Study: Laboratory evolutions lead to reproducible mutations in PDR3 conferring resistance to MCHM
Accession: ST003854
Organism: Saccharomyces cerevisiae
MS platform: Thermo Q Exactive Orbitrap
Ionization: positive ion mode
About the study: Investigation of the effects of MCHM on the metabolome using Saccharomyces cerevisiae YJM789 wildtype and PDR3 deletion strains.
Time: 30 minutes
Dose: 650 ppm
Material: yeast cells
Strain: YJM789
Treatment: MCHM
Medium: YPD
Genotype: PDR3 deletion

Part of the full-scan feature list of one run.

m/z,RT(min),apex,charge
180.087,2.11,2.1e6,-
249.072,2.11,9.8e5,-
506.192,2.11,9.6e5,-
306.094,2.11,8.5e5,-
496.265,2.11,5.0e5,2
642.309,2.11,4.4e5,1
305.146,2.11,4.1e5,-
550.119,2.11,3.5e5,-
61.048,2.11,1.6e5,-
83.039,2.11,1.2e5,-
311.147,2.11,9.6e4,-
548.403,2.11,8.6e4,-
385.170,2.12,1.6e6,1
487.252,2.12,1.5e6,-
315.167,2.12,1.4e6,-
145.061,2.12,1.4e6,-
299.172,2.12,7.6e5,-
221.170,2.12,6.5e5,-
294.112,2.12,5.4e5,-
333.141,2.12,5.0e5,-
193.089,2.12,4.9e5,-
404.178,2.12,4.6e5,-
377.167,2.12,3.6e5,-
217.082,2.12,3.5e5,-
264.106,2.12,2.7e5,-
335.074,2.12,2.5e5,-
441.333,2.12,2.5e5,-
387.187,2.12,2.4e5,-
334.125,2.12,2.4e5,-
243.102,2.12,1.4e5,-
117.074,2.12,9.5e4,-
531.242,2.14,2.0e6,1
712.363,2.14,1.9e6,1
602.279,2.14,1.7e6,-
603.282,2.14,1.5e6,1
705.321,2.14,1.4e6,1
400.194,2.14,1.0e6,-
285.167,2.14,9.6e5,-
164.075,2.14,7.7e5,-
487.215,2.14,7.6e5,1
